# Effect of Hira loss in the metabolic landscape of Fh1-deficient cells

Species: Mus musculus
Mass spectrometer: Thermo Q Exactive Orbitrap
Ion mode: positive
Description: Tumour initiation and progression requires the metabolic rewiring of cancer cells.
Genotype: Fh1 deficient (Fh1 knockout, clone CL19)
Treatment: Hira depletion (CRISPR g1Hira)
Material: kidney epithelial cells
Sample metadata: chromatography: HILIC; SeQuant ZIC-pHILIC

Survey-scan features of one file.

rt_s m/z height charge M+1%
349 240.109 2.4e5 - -
349 406.222 2.4e5 - -
349 128.082 2.2e5 - -
349 302.138 2.1e5 - -
351 218.113 2.4e5 - -
352 70.065 2.2e6 - -
352 157.170 5.0e5 - -
352 190.957 4.5e5 - -
354 79.021 2.1e6 - -
354 282.119 1.4e6 1 21
354 86.060 5.8e5 - -
354 288.203 5.1e5 - -
354 331.201 3.3e5 - -
354 96.064 3.1e5 - -
354 167.082 2.5e5 - -
354 180.102 2.4e5 - -
354 124.059 2.3e5 - -
354 308.196 2.2e5 - -
355 116.066 1.0e6 - -
355 156.138 3.9e5 - -
355 190.097 3.7e5 - -
356 98.984 4.3e5 - -
356 299.160 2.3e5 - -
356 385.196 2.3e5 - -
357 188.958 4.5e5 - -
358 129.066 5.1e5 - -
359 116.064 4.8e5 - -
359 205.143 3.4e5 - -
359 198.185 2.3e5 - -
361 116.066 2.1e6 - -
361 231.133 9.0e5 - -
361 231.124 6.6e5 - -
361 98.984 5.1e5 - -
361 100.076 3.9e5 - -
361 136.087 3.1e5 - -
361 185.128 3.1e5 - -
361 685.202 2.8e5 - -
361 294.133 2.6e5 - -
361 101.060 2.1e5 - -
362 116.075 2.4e6 - -
362 207.124 1.2e6 - -
362 156.102 1.2e6 1 6
362 329.154 7.0e5 1 30
362 113.071 6.9e5 - -
362 118.077 5.1e5 - -
362 203.139 2.8e5 - -
362 432.279 2.6e5 - -
362 229.154 2.4e5 - -
362 152.071 2.2e5 - -
363 141.113 6.1e5 - -
363 499.284 3.7e5 - -
363 71.069 3.5e5 - -
363 249.123 2.5e5 - -
363 245.149 2.1e5 - -
364 116.066 2.3e6 - -
364 446.065 3.8e5 - -
364 219.019 2.6e5 - -
364 224.092 2.2e5 - -
365 151.123 4.5e5 - -
365 355.186 4.4e5 - -
365 138.066 4.3e5 - -
366 117.068 1.2e6 - -
366 498.280 1.1e6 - -
366 442.071 1.0e6 1 18
366 165.102 3.0e5 - -
366 102.091 2.8e5 - -
366 354.202 2.7e5 - -
368 309.147 5.6e5 - -
368 113.107 5.5e5 - -
368 118.122 2.8e5 - -
368 212.077 2.4e5 - -
369 79.021 2.1e6 - -
369 537.165 4.3e5 - -
369 758.220 2.4e5 - -
370 116.074 2.0e6 - -
370 225.134 5.3e5 - -
370 99.055 2.9e5 - -
370 116.082 2.5e5 - -
370 265.166 2.4e5 - -
371 111.117 5.1e5 - -
372 193.143 5.9e5 - -
372 329.163 2.9e5 - -
373 146.980 1.2e6 - -
373 167.101 7.5e5 - -
373 98.984 3.7e5 - -
375 151.096 3.5e5 - -
376 212.076 2.8e5 - -
376 151.087 2.8e5 - -
378 253.179 2.2e5 - -
380 118.086 2.0e6 - -
383 275.258 2.2e5 - -
384 88.076 1.9e6 - -
384 79.021 1.8e6 - -
385 279.159 5.5e5 - -
385 414.259 5.4e5 1 24
385 244.128 5.3e5 - -
385 372.065 2.9e5 - -
385 360.047 2.2e5 - -
385 200.173 2.1e5 - -
389 203.103 6.3e5 - -
389 486.280 3.6e5 - -
389 248.124 3.1e5 - -
389 271.165 2.7e5 - -
390 374.062 2.9e5 - -
391 285.180 2.9e5 - -
391 224.185 2.3e5 - -
391 229.154 2.3e5 - -
392 98.984 4.0e5 - -
393 405.199 4.3e5 - -
393 232.117 3.5e5 - -
393 345.168 3.2e5 - -
395 258.153 3.2e5 - -
395 221.138 2.2e5 - -
396 344.034 4.8e5 - -
396 125.107 4.0e5 - -
396 177.055 2.9e5 - -
396 243.149 2.5e5 - -
397 102.128 8.8e5 - -
397 252.997 6.4e5 - -
397 126.103 3.3e5 - -
397 381.179 3.0e5 - -
398 88.076 1.7e6 1 4
398 226.107 4.1e5 - -
398 250.988 2.5e5 - -
399 123.055 2.4e6 - -
399 382.200 1.2e6 - -
399 189.123 4.6e5 - -
399 98.984 3.0e5 - -
399 316.161 2.8e5 - -
399 188.092 2.1e5 - -
400 333.168 1.6e6 1 15
400 270.148 7.4e5 - -
400 261.159 3.7e5 - -
400 405.172 2.8e5 - -
400 212.075 2.6e5 - -
400 414.190 2.6e5 - -
402 171.096 7.9e5 - -
402 172.097 3.0e5 - -
403 315.158 1.9e6 - -
403 122.081 1.8e6 - -
403 323.174 1.1e6 1 18
403 288.143 4.9e5 - -
403 206.140 2.2e5 - -
404 114.066 3.3e5 - -
404 249.123 2.5e5 - -
405 199.180 2.1e5 - -
406 339.158 4.6e5 - -
406 550.708 3.9e5 - -
406 212.070 2.9e5 - -
406 447.160 2.8e5 - -
406 578.273 2.8e5 - -
406 289.139 2.5e5 - -
406 388.196 2.4e5 - -
406 183.101 2.3e5 - -
407 88.076 1.4e6 - -
407 564.290 4.2e5 1 43
407 336.147 3.4e5 - -
408 656.251 6.5e5 1 49
408 174.033 3.2e5 - -
408 328.201 2.9e5 - -
408 421.199 2.3e5 - -
408 432.279 2.1e5 - -
410 128.070 2.0e6 1 10
410 365.206 8.0e5 - -
410 229.118 5.0e5 - -
410 461.138 3.1e5 - -
410 212.074 3.0e5 - -
411 213.094 2.1e6 - -
411 235.080 8.8e5 - -
411 339.620 6.8e5 - -
411 505.220 3.6e5 - -
411 212.177 2.3e5 - -
412 506.205 3.2e5 - -
412 110.060 2.3e5 - -
412 383.204 2.3e5 - -
413 212.078 8.6e5 - -
413 182.072 6.9e5 - -
413 168.069 5.5e5 - -
413 193.133 4.4e5 - -
413 503.122 2.5e5 - -
413 147.076 2.3e5 - -
413 391.101 2.2e5 - -
414 250.050 2.2e6 - -
414 118.065 6.4e5 - -
414 203.052 5.4e5 - -
414 212.114 5.2e5 - -
414 275.103 4.5e5 - -
414 198.123 3.7e5 - -
414 400.143 3.3e5 - -
415 79.021 2.0e6 - -
415 162.105 9.6e5 - -
415 236.073 5.5e5 - -
415 386.146 5.1e5 - -
415 353.206 5.0e5 - -
415 204.087 4.3e5 - -
415 212.127 4.1e5 - -
415 212.059 3.1e5 - -
415 216.094 2.3e5 - -
415 410.182 2.2e5 - -
417 180.086 1.5e6 1 5
417 162.102 5.2e5 - -
417 396.168 4.5e5 - -
417 121.065 4.1e5 - -
417 218.102 3.3e5 - -
417 148.042 3.0e5 - -
417 175.108 2.9e5 - -
417 140.011 2.8e5 - -
418 127.039 2.9e5 - -
418 318.154 2.5e5 - -
419 145.049 4.9e5 - -
419 212.117 4.6e5 - -
419 422.183 4.5e5 - -
419 85.028 3.3e5 - -
419 612.181 2.6e5 - -
419 210.113 2.4e5 - -
419 148.097 2.1e5 - -
419 251.054 2.1e5 - -
420 239.138 1.8e6 - -
420 182.089 1.0e6 - -
420 182.074 7.5e5 - -
420 98.984 3.9e5 - -
420 88.112 3.2e5 - -
420 252.048 2.7e5 - -
420 366.210 2.5e5 - -
420 225.123 2.4e5 - -
421 118.065 8.0e5 - -
421 163.109 6.1e5 - -
421 158.154 5.2e5 - -
421 124.047 4.8e5 - -
421 198.097 4.1e5 - -
421 176.092 2.2e5 - -
421 156.077 2.2e5 - -
422 166.058 2.0e6 - -
422 223.107 1.7e6 1 15
422 137.079 1.3e6 - -
422 302.070 5.2e5 - -
422 206.081 4.4e5 - -
422 182.092 4.3e5 - -
422 200.173 2.1e5 - -
423 292.035 3.3e5 - -
423 240.142 2.8e5 - -
425 212.111 6.5e5 - -
425 212.075 4.0e5 - -
425 437.132 2.5e5 - -
425 162.125 2.3e5 - -
426 193.095 6.3e5 - -
426 121.065 5.1e5 - -
426 150.058 3.2e5 - -
427 88.076 2.3e6 - -
427 74.097 1.9e6 - -
427 81.045 1.4e6 - -
427 162.106 9.0e5 - -
427 120.065 8.0e5 - -
427 183.078 7.9e5 - -
427 97.040 6.4e5 - -
427 86.096 4.9e5 - -
427 102.091 4.5e5 - -
427 98.984 4.3e5 - -
427 99.055 4.1e5 - -
427 88.112 4.1e5 - -
427 100.112 4.0e5 - -
427 161.092 3.8e5 - -
427 91.054 3.7e5 - -
427 89.071 3.5e5 - -
427 135.101 3.2e5 - -
427 148.047 3.1e5 - -
427 109.076 2.8e5 - -
427 209.069 2.8e5 - -
427 72.081 2.6e5 - -
427 158.117 2.6e5 - -
427 134.081 2.5e5 - -
427 155.081 2.5e5 - -
427 212.175 2.4e5 - -
428 280.121 3.2e5 - -
428 170.081 2.6e5 - -
429 226.045 4.6e5 - -
429 164.070 3.3e5 - -
430 204.063 2.7e5 - -
430 344.227 2.5e5 - -
432 79.228 2.7e5 - -
432 212.132 2.1e5 - -
433 178.122 6.5e5 1 7
433 184.087 3.3e5 - -
433 438.178 3.0e5 - -
433 166.053 2.7e5 - -
433 212.177 2.2e5 - -
435 190.097 3.3e5 - -
437 88.076 8.7e5 - -
438 150.058 3.0e5 - -
441 144.102 1.0e6 - -
442 88.076 7.7e5 - -
443 120.081 4.1e5 - -
448 79.021 1.4e6 - -
448 79.672 2.3e5 - -
450 78.785 2.7e5 - -
450 212.117 2.1e5 - -
451 609.055 7.0e5 - -
452 339.047 2.3e5 - -
455 127.050 3.8e5 - -
456 79.228 7.5e5 - -
456 165.076 3.8e5 - -
456 557.052 2.2e5 - -
457 183.086 1.4e6 1 8
457 658.065 8.6e5 - -
457 419.551 3.3e5 - -
457 873.072 2.3e5 - -
458 420.550 2.3e5 - -
459 707.074 1.9e6 - -
459 79.021 1.5e6 - -
459 605.061 1.2e6 - -
459 285.046 1.2e6 - -
459 342.044 1.1e6 - -
459 442.059 1.0e6 - -
459 450.047 8.5e5 - -
459 505.047 4.2e5 - -
459 445.053 3.8e5 - -
459 147.065 2.7e5 - -
459 452.044 2.6e5 - -
459 720.054 2.5e5 - -
461 393.050 1.1e6 - -
461 607.058 1.0e6 - -
461 495.062 9.2e5 - -
461 710.069 7.6e5 - -
461 79.007 6.9e5 - -
461 656.068 5.1e5 - -
461 129.054 4.1e5 - -
461 664.056 3.9e5 - -
461 79.672 3.2e5 - -
461 611.052 2.9e5 - -
461 153.066 2.6e5 - -
461 289.040 2.5e5 - -
461 397.044 2.1e5 - -
461 344.042 2.1e5 - -
462 336.052 1.7e6 - -
462 154.050 8.1e5 - -
462 177.043 7.4e5 - -
462 287.043 7.1e5 - -
462 144.065 6.4e5 - -
462 389.056 5.2e5 - -
462 220.118 4.8e5 - -
462 723.050 3.3e5 - -
462 181.037 2.7e5 - -
462 185.097 2.5e5 - -
463 199.108 5.6e5 - -
463 124.039 2.2e5 - -
464 448.050 2.0e6 - -
464 712.066 1.7e6 - -
464 721.053 1.3e6 - -
464 554.056 1.3e6 - -
464 503.050 1.2e6 - -
464 391.053 1.1e6 - -
464 660.062 9.5e5 - -
464 662.059 7.1e5 - -
464 283.049 6.9e5 - -
464 179.040 6.8e5 - -
464 79.450 6.3e5 - -
464 395.047 5.2e5 - -
464 606.059 3.9e5 - -
464 447.050 3.6e5 - -
464 78.785 3.0e5 - -
464 418.553 3.0e5 - -
464 874.071 2.8e5 - -
464 417.554 2.3e5 - -
465 714.063 2.1e6 - -
465 552.059 1.6e6 - -
465 553.058 1.3e6 - -
465 551.061 9.0e5 - -
465 555.055 8.8e5 - -
465 135.066 7.7e5 - -
465 550.062 7.0e5 - -
465 603.064 6.7e5 1 37
465 718.057 6.6e5 - -
465 556.053 5.5e5 - -
465 608.057 3.0e5 - -
465 472.554 2.5e5 - -
465 471.556 2.3e5 - -
466 131.047 1.2e6 - -
466 130.050 7.5e5 - -
468 304.086 9.3e5 - -
468 303.090 2.8e5 - -
468 197.092 2.5e5 - -
468 181.097 2.5e5 - -
469 112.087 2.2e6 - -
469 287.059 5.1e5 - -
469 309.041 3.1e5 - -
469 167.081 2.5e5 - -
469 168.065 2.3e5 - -
469 180.159 2.2e5 - -
470 141.066 1.3e6 - -
470 130.123 5.6e5 - -
470 172.097 3.8e5 - -
470 188.092 2.3e5 - -
470 156.102 2.3e5 - -
470 243.108 2.1e5 - -
471 270.148 1.3e6 - -
471 323.174 1.3e6 1 14
471 158.081 6.3e5 - -
471 336.147 3.0e5 - -
471 298.096 2.9e5 - -
471 339.620 2.8e5 - -
